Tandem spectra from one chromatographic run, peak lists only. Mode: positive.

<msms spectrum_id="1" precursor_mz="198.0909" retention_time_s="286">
<mz>198.0947 168.0847 154.0676 130.0667 97.0241 93.0308 121.1024 181.0647 182.1066 142.0660 170.0966</mz>
<y>100 13 11 8 7 7 7 6 6 5 5</y>
</msms>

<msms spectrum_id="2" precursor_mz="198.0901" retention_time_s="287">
<mz>198.0909 168.0883 155.1096 99.9864 181.1564 157.0614 170.1010</mz>
<y>100 13 8 7 7 6 5</y>
</msms>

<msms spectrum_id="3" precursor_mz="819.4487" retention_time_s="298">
<mz>819.4548 361.0759 379.0807 299.0773 816.4444 309.0664 665.6078 723.3021 131.0892 222.9553 442.0226 633.2004 637.2454 570.7057 575.3397 156.0778 300.0779 412.1496 757.4636 463.9025 317.1889 471.1958 692.1246 139.0250 783.5129 602.0331 630.8143 185.0431 206.1022 162.0200 196.0655 279.1574 333.0429 542.9141 665.2854 776.9771</mz>
<y>100 33 13 13 6 5 4 4 4 4 4 4 4 4 4 4 4 4 4 3 3 3 3 3 3 3 3 3 3 3 3 3 3 3 3 3</y>
</msms>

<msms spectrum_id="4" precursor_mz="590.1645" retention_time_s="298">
<mz>590.1610 531.1456 472.1367 532.1580 471.1434 588.4377 121.0645 341.2411 457.1039 470.1501 536.7380 581.7315 231.1267 588.3531 362.1950 213.1654 291.1542 561.3683 580.0168 177.1186 545.1641 588.2921 229.1318 247.1926 415.4977 542.1647 573.3340 89.0568 325.0727 515.7780 89.0399 179.0217 160.9903 350.9687 389.2464 474.1544</mz>
<y>100 49 28 21 13 9 8 8 8 8 8 8 8 7 7 7 7 7 7 6 6 6 6 6 6 6 6 6 6 6 6 6 5 5 5 5</y>
</msms>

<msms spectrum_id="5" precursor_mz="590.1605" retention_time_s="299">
<mz>590.1580 472.1384 531.1501 473.1413 532.1439 503.1527 506.7490 532.1163 547.1634 449.1701 367.1260 517.1326 534.6495 571.5540 588.1561 492.3085 580.3840 131.0837 406.1702 471.1312 184.0998 588.2961 460.6954 529.1571 533.1562 537.0218 203.9571 239.1458 273.1833 336.9472 350.0758 474.1412 516.1016 103.0556 452.2187 556.3114</mz>
<y>100 47 47 12 10 9 7 7 7 7 7 7 7 7 6 6 6 6 6 6 6 6 6 6 6 6 6 6 6 6 6 6 6 5 5 5</y>
</msms>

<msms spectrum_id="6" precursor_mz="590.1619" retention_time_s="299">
<mz>590.1583 472.1307 531.1464 471.1315 473.1308 533.1583 588.1557 342.6838 470.1498 532.1524 487.1548 87.0414 370.1585 587.3769 213.1398 341.1106 201.0811 379.7231 426.0768 253.1421 410.1355 210.1136 457.1057 474.1346 286.1984 386.8322 467.1228 551.2872 89.0612 374.1844 409.9256 187.0909 392.1343 572.2179 587.3090 366.8997</mz>
<y>100 40 30 9 8 8 8 7 6 5 5 4 4 4 4 4 4 4 4 4 4 4 4 4 3 3 3 3 3 3 3 3 3 3 3 3</y>
</msms>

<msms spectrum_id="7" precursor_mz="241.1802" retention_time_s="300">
<mz>241.1820 181.1564 182.1683 184.0931 218.0697 205.1549 141.1278 195.1752</mz>
<y>100 48 26 17 16 14 13 12</y>
</msms>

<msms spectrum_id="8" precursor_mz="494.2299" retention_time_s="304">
<mz>494.2275 432.1957 434.1687 372.1352 390.1458 269.0928 435.1708 254.0827 391.1476 358.1150 225.1031 373.1356 255.0943 270.0821 298.1040 433.1863 166.0912 357.1131 236.2411 124.0775 313.1197 441.3315 254.2516 210.0968 222.0882 253.0831 426.7112 475.2280 455.3479 277.0100 436.2037 191.1409 378.1740 434.7750 196.1192 309.2024</mz>
<y>100 34 29 24 22 21 18 17 13 8 8 7 7 7 7 7 6 6 6 5 5 5 5 5 5 5 5 5 5 4 4 4 4 4 4 4</y>
</msms>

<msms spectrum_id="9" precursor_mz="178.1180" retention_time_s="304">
<mz>119.0505 158.9374 160.0823 160.0456</mz>
<y>100 37 30 26</y>
</msms>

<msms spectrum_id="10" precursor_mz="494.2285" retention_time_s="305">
<mz>494.2284 434.1722 432.1886 372.1377 433.2003 254.0836 435.1804 390.1416 391.1474 345.1269 165.0918 474.2345 445.0901 458.2316 269.0925 298.1371 441.3508 402.9389 286.1320 377.1584 387.1597 424.2005 347.1593 440.0852 168.0804 268.0816 270.0553 383.2985 417.4879 449.0590 476.2348 206.0846 253.1600 327.1417 354.1279 390.1080</mz>
<y>100 59 56 37 25 21 18 17 11 10 8 8 7 7 7 7 7 7 6 6 6 6 6 6 6 6 6 6 6 6 6 6 6 6 6 6</y>
</msms>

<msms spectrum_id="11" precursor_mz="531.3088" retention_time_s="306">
<mz>531.3050 409.1529 204.0868 117.0687 261.1932 225.1802 165.1596 505.1916 310.2014 528.2776 511.1535 410.0848 144.1011 348.1577 511.3451 118.0658 359.7006 349.1852 447.1706 301.1216 323.1708 369.3497 408.1476 454.9920 528.0621 85.0293 461.1254 481.3065 484.2455 248.0849 393.2347 426.1938 512.3441 167.1071 271.1554 286.1329</mz>
<y>100 21 14 12 12 11 11 11 10 10 9 9 9 9 9 8 8 8 8 7 7 7 7 7 7 7 7 7 7 7 7 7 7 6 6 6</y>
</msms>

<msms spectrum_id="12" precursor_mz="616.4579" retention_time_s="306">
<mz>540.0077 475.9990 227.9302 243.9431 245.9382 290.9273 265.9427 331.9568 246.9200 289.9388 269.9366 247.9314 477.9836 614.3430 248.9120 349.9638 613.3359 244.9234 351.9607 411.9778 274.9295 353.9567 228.9061 557.1703 294.9345 321.1546 204.9726 268.9287 267.9373 455.9812 391.9727 613.4668 616.4598 288.9322 415.9747 182.9701</mz>
<y>100 79 77 68 68 57 57 53 52 50 48 45 44 42 41 41 39 36 36 36 35 35 35 34 29 29 29 27 27 27 26 26 25 25 24 23</y>
</msms>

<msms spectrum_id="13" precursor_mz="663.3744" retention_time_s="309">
<mz>663.3751 660.1599 660.4204 481.2594 661.1660 89.0602 614.1582 146.0977 339.2176 643.3951 498.2853 661.3542 440.8288 436.6978 281.0092 292.9835 344.1866 355.6522 408.0658 530.4056 610.3392 530.2256 249.0484 321.1466 429.2534 660.1057 177.1085 210.0838 243.1519 323.0857 481.2968 227.0958 354.2057 531.1453 537.2419 511.7561</mz>
<y>100 11 7 4 3 3 2 2 2 2 2 2 2 2 1 1 1 1 1 1 1 1 1 1 1 1 1 1 1 1 1 1 1 1 1 1</y>
</msms>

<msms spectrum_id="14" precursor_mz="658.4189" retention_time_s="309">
<mz>658.4241 623.3760 343.1298 133.0867 117.0558 624.3859 89.0617 630.1182 447.2781 527.1456 265.1762 435.1557 656.3629 472.1281 227.1421 571.1730 271.1675 473.1366 359.2358 490.1205 655.2837 638.2614 530.2261 655.1013 87.0419 500.9401 357.1853 633.1569 311.0064 330.1186 347.7378 361.1246 467.2987 588.1987 134.0862 211.1447</mz>
<y>100 25 22 20 20 17 15 12 12 11 11 11 10 10 10 9 9 9 9 9 9 8 8 8 8 8 8 8 7 7 7 7 7 7 7 7</y>
</msms>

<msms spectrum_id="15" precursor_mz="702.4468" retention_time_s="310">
<mz>702.4460 177.1146 525.2969 89.0602 133.0870 667.4011 660.1708 177.0916 632.1746 698.2015 228.1487 515.1445 574.1686 159.0837 661.1653 316.1976 637.9920 365.8219 212.0793 245.1308 221.1404 699.2145 135.0984 402.1962 445.1897 598.0587 376.1327 531.1441 685.4146 383.2616 389.1734 670.2144 269.1597 409.1547 560.1687 604.1904</mz>
<y>100 22 21 21 14 11 10 9 8 7 7 6 6 6 6 6 6 5 5 5 5 5 5 5 5 5 5 5 5 5 5 5 4 4 4 4</y>
</msms>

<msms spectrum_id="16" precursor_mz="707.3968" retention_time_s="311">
<mz>707.4017 259.1632 704.4486 89.0578 705.4637 177.1115 134.0873 471.2582 131.0713 133.0721 395.2204 279.1615 146.0892 451.2765 666.2065 682.2912 117.0876 133.0940 525.2830 612.3176 298.1644 399.1749 700.3384 185.0727 448.1779 559.7750 630.0844 274.1725 325.1611 500.2817 640.8538 391.2752 669.3911 674.7664 349.1655 686.0101</mz>
<y>100 8 6 6 5 4 4 4 4 4 3 3 3 3 3 3 3 3 3 3 3 3 3 3 3 3 3 2 2 2 2 2 2 2 2 2</y>
</msms>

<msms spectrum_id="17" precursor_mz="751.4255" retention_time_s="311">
<mz>751.4252 747.4863 133.0869 481.2587 453.0327 135.1150 136.0765 203.1080 712.1211 254.1505 509.3270 581.2879 605.1216 713.4666 204.1013 364.2263 397.2668 409.1829 143.0822 122.9892 180.1018 656.3623 732.7662 159.9257 167.0748 222.2193 691.2302 89.0605 373.1433 375.2021 652.3912 739.8130 336.0279 383.2732 748.4286 183.0650</mz>
<y>100 8 7 5 4 4 4 4 4 4 4 4 4 4 3 3 3 3 3 3 3 3 3 3 3 3 3 3 3 3 3 3 3 3 3 3</y>
</msms>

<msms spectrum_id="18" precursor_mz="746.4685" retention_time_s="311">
<mz>746.4772 315.1948 227.1479 316.1979 146.0979 89.0599 87.0407 704.9109 255.1270 729.4643 459.2419 145.0939 724.9300 561.4059 510.1802 175.0948 307.1802 144.0999 275.0858 345.1281 359.2287 530.2728 573.3496 175.9556 319.1911 373.1403 499.2108 622.9600 738.8382 96.9946 142.9361 295.2472 587.3459 743.8093 177.0988 544.1129</mz>
<y>100 52 47 27 24 21 19 19 19 19 18 17 17 16 16 15 15 15 15 15 15 15 15 14 14 14 14 14 14 14 14 14 14 14 13 13</y>
</msms>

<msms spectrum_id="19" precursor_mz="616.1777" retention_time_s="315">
<mz>616.1802 246.9215 557.1618 497.1447 540.0062 247.9324 227.9251 245.9360 285.9561 498.1528 558.0083 613.3445 269.9350 229.9228 267.9430 475.9881 558.1654 455.9860 252.9261 331.9591 290.9252 147.0542 206.9710 263.9493 393.9785 212.9203 244.9277 614.2870 375.9501 520.0039 133.0855 226.8802 237.0568 395.9627 371.0551 299.2907</mz>
<y>100 23 23 22 17 16 15 14 13 13 13 13 11 10 10 10 9 9 8 8 8 8 8 8 8 8 8 8 8 8 7 7 7 7 7 7</y>
</msms>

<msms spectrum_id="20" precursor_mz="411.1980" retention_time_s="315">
<mz>411.1994 351.1576 409.2197 368.3533 360.0292 113.0225 267.0722 381.7007 279.1067 93.0683 385.1857 399.2281 128.0848 157.0151 86.0977 149.1346 178.0142 385.1664 145.1058 169.0314 129.0256 129.0996 161.0983 111.0846 189.1688 254.2009 291.1538 193.0458 292.9814 374.1471 278.1107</mz>
<y>100 16 15 13 11 10 10 10 9 9 9 9 8 8 7 7 7 7 7 7 7 7 6 6 6 6 6 5 5 5 5</y>
</msms>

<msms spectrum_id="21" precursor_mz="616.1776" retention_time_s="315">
<mz>616.1765 557.1646 498.1485 614.1808 558.1662 613.3585 499.1477 497.1393 289.9444 269.9373 614.3420 331.9691 475.9937 247.9282 559.1713 287.9521 245.9415 212.9141 393.9713 291.9367 243.9425 232.9224 455.9818 227.9274 543.1544 555.1685 539.9960 256.1645 391.9770 228.9145 614.4532 285.9526 290.9290 288.9312 413.9659 481.1406</mz>
<y>100 30 26 15 11 7 7 7 6 6 5 5 5 4 4 4 4 4 4 4 3 3 3 3 3 3 3 3 3 3 3 3 3 3 3 3</y>
</msms>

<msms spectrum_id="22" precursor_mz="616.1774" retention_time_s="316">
<mz>616.1769 557.1612 498.1514 558.1670 614.1797 497.1422 499.1532 483.1216 393.9709 613.3400 559.1664 245.9391 555.1501 229.9223 247.9306 243.9377 287.9466 267.9354 311.9432 542.1285 475.9911 212.9124 500.1539 614.3347 269.9405 248.9171 254.9253 228.1855 186.9616 232.1334 246.9179 482.1213 576.3393 331.9530 242.9285 289.9475</mz>
<y>100 29 24 12 8 7 6 4 3 3 3 3 2 2 2 2 2 2 2 2 2 2 2 2 2 1 1 1 1 1 1 1 1 1 1 1</y>
</msms>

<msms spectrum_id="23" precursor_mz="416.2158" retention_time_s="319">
<mz>119.0848 120.0879 135.0803 91.0537</mz>
<y>100 17 14 4</y>
</msms>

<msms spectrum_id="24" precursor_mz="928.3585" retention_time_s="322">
<mz>616.1768 617.1831 557.1624 618.1880 498.1446 614.1913 558.1730 617.3347 439.0640 559.1778 821.2547 271.0633 369.1395 614.2711 924.3791 363.2001 619.2031 660.3053 908.0351 205.1626 340.9288 377.0742 489.2197 572.1898 857.7296 615.2156 163.1441 492.2377 693.2862 700.2515 502.2823 765.3766 772.2483 904.9972 341.2007 587.7997</mz>
<y>100 54 34 20 18 18 12 7 7 7 7 6 6 6 6 5 5 5 5 5 5 5 5 5 5 4 4 4 4 4 4 4 4 4 4 4</y>
</msms>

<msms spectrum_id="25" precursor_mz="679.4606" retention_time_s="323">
<mz>679.4609 616.1804 498.1441 557.1657 357.1478 617.1897 677.2850 538.3379 656.1581 180.1026 499.1558 335.1568 136.0521 436.1277 511.1323 573.7042 618.1850 358.1513 561.3456 126.0902 177.1120 239.1260 500.7677 601.3834 677.1253 377.2013 431.1924 448.7053 677.2010 385.6724 484.1348 584.4102 129.0509 382.1414 482.3355 592.7896</mz>
<y>100 16 15 9 7 7 7 6 6 5 5 5 5 5 5 5 4 4 4 4 4 4 4 4 4 4 4 4 4 3 3 3 3 3 3 3</y>
</msms>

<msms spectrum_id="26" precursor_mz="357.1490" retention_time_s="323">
<mz>357.1459 355.2307 84.0791 182.0426 263.1753 144.0978 169.1634 323.2191 172.9551 199.0795 215.0905 289.1436 341.2297 181.0640 299.1559 281.1625 224.0789 331.1925</mz>
<y>100 14 11 9 8 8 7 6 6 6 6 6 6 5 5 5 4 4</y>
</msms>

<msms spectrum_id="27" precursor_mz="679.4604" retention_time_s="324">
<mz>679.4602 616.1724 617.1792 498.1516 618.1913 656.1793 557.1533 371.1650 353.1841 499.1516 558.1738 677.8615 521.1339 676.5130 677.2822 155.1005 349.7053 634.9080 539.0655 584.0481 621.4515 677.5995 136.0760 497.1507 677.1182 215.1296 355.2153 677.3884 335.1638 368.2164 573.3579 676.1177 369.1327 502.1341 638.6593 378.2829</mz>
<y>100 11 5 4 3 3 2 2 2 2 2 2 1 1 1 1 1 1 1 1 1 1 1 1 1 1 1 1 1 1 1 1 1 1 1 1</y>
</msms>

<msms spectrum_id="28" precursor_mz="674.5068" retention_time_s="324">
<mz>674.5094 616.1743 617.1848 359.1467 117.0891 557.1614 558.1918 657.4840 615.2010 594.1716 656.1515 556.1627 155.0970 175.1309 616.2433 632.1729 499.1600 233.1741 499.3344 614.1518 189.1016 381.2467 458.1199 616.1183 168.0881 210.1202 423.1122 671.2946 423.1521 498.1658 161.1128 358.1521 115.0731 259.0450 351.1776 655.7863</mz>
<y>100 91 47 45 38 34 27 26 21 19 19 18 18 17 17 17 17 16 16 16 15 15 15 15 14 14 14 14 14 13 12 12 12 12 12 12</y>
</msms>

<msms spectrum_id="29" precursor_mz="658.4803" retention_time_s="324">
<mz>616.1780 617.1807 557.1649 498.1509 558.1669 117.0912 618.1821 497.1403 499.1575 614.1769 175.1318 233.1727 559.1696</mz>
<y>100 40 32 22 12 9 7 7 6 5 4 4 3</y>
</msms>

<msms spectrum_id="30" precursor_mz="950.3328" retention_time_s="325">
<mz>616.1787 617.1753 950.3295 618.1943 557.1581 558.1653 657.1625 559.1712 498.1566 465.8214 690.1794 703.3088 215.0832 217.1308 358.1317 946.8038 166.0902 361.1096 614.3214 813.0523 499.1490 616.3090 291.1891 348.1546 369.4457 429.2267 556.9583 615.9447 204.1825 614.1793 672.1340 553.0407 691.2553 174.0315 228.9513 358.2268</mz>
<y>100 47 28 22 17 15 9 7 7 6 6 6 5 5 5 5 5 5 5 5 5 5 4 4 4 4 4 4 4 4 4 4 4 4 4 4</y>
</msms>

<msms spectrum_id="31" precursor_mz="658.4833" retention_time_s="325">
<mz>616.1754 617.1785 557.1655 498.1499 558.1674 618.1852 117.0922 497.1407 614.1778 499.1522 175.1325 483.1273 617.1179</mz>
<y>100 38 30 28 13 10 8 8 8 7 6 5 3</y>
</msms>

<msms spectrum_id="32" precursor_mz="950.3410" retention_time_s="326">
<mz>616.1760 617.1849 950.3281 557.1688 498.1465 558.1714 618.1891 616.1244 560.3481 636.1972 657.1572 215.0805 387.1556 143.0821 475.0720 497.1503 499.1492 618.1490 864.1800 312.1407 343.1364 265.2545 897.6332 323.2575 617.0663 388.1477 616.2510 177.0112 295.1082 590.1520 614.8299 826.2432 544.1585 556.0477 617.4326 335.1859</mz>
<y>100 52 26 25 11 11 9 7 7 7 7 6 6 6 6 6 6 6 6 5 5 5 5 5 5 4 4 4 4 4 4 4 4 4 4 4</y>
</msms>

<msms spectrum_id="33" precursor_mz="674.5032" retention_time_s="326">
<mz>616.1705 674.5121 617.1802 657.4753 497.1360 117.0904 115.0744 656.1679 574.1583 557.1533 214.9993 455.2135 671.7686 211.9351 563.9817 195.1299 668.7551 175.1331 177.1449 632.1802 498.1532 284.0650 558.1339 381.2597 102.0519 198.1232 247.1550 544.3163 629.1340 359.1497 483.1262 555.1823 89.0582 157.0667 618.1843 165.0694</mz>
<y>100 86 61 34 29 27 24 24 23 23 21 21 21 20 18 18 18 17 17 17 17 16 16 15 14 14 14 14 14 14 14 14 13 13 13 12</y>
</msms>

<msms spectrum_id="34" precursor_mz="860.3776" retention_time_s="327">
<mz>616.1763 617.1807 557.1623 618.1808 558.1757 614.1766 498.1509 499.1555 619.1747</mz>
<y>100 40 15 14 12 12 11 5 3</y>
</msms>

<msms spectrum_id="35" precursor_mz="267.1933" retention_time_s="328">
<mz>267.1928 153.0946 107.0696 240.1433 175.1517 208.1032 228.9206 98.9847 203.0244 225.0369 126.9844 243.0682</mz>
<y>100 12 10 9 9 7 7 7 7 5 5 5</y>
</msms>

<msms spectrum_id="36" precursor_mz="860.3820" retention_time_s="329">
<mz>616.1766 617.1786 557.1617 614.1716 618.1804 498.1543 558.1666 555.1725 616.1147 499.1510 615.1815 559.1663</mz>
<y>100 48 24 12 11 10 8 4 4 4 3 3</y>
</msms>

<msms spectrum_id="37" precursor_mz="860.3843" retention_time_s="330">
<mz>616.1759 617.1790 557.1652 614.1705 558.1742 498.1486 618.1914 615.1681 499.1584 371.1559 616.1163 616.2626 157.1015 858.3551 634.1856</mz>
<y>100 41 19 14 13 12 9 8 6 6 6 5 4 4 4</y>
</msms>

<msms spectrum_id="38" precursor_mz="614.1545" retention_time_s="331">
<mz>557.1643 498.1512 558.1669 497.1432 499.1497 614.1622 483.1294 555.1628 496.1481 468.1028 526.1280 572.1389 608.0360 556.1963 482.1222 513.1365 500.1615 514.1404 215.1868 485.1328 511.1174 543.1426</mz>
<y>100 80 33 24 22 22 12 8 6 5 5 4 4 4 4 3 3 3 3 3 3 3</y>
</msms>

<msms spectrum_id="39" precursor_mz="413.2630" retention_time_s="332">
<mz>413.2626 175.1453 355.2631 119.0832 337.2532 351.1857 291.1954 135.0814 373.2889 371.1739 203.1007 221.1521 313.2126 315.2606 342.6944 91.0467 101.0615 81.0694 95.0844 207.1480 103.0308 177.1397 199.0465 237.1436 293.7636 161.1281 171.1143 405.1541 282.1461 357.2855 374.2894 239.1801 359.2140 411.1888 389.2895</mz>
<y>100 22 18 16 16 12 11 10 9 9 9 8 8 8 8 7 7 7 7 7 6 6 6 6 6 6 6 6 5 5 5 5 5 5 4</y>
</msms>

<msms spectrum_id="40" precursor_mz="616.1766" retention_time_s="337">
<mz>616.1769 557.1676 498.1515 614.1669 245.9367 572.1513 497.1466 558.1642 527.1570 499.1488 243.9404 559.1678 500.1636 267.9386 455.9861 227.9260 486.1431 573.1577 244.9205 555.1654 289.9464 511.1204 558.0142 613.3417 349.9679 164.9580 357.1507 614.0926 415.9711 301.2162 331.9572 504.1311 177.1184 285.9492 185.9470 309.9575</mz>
<y>100 26 23 18 13 10 9 8 8 7 5 5 5 4 4 4 4 4 3 3 3 3 3 3 3 3 3 3 2 2 2 2 2 2 2 2</y>
</msms>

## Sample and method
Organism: Homo sapiens
Acquired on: maXis impact HD
Study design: Untargeted stool metabolomics of citizen-scientist fecal swabs from the American Gut Project. Samples were chosen to compare people who reported recent antibiotic use with those who reported none, and people who eat many versus few plant types per week.
Preparation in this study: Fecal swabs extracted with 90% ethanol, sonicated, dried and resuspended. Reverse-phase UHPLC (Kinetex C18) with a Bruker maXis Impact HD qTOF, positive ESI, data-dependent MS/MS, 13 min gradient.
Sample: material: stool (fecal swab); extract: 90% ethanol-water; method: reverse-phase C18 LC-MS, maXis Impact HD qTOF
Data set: American Gut Phase 1 - Metabolomics
Keywords: human, stool, fecal, metabolome
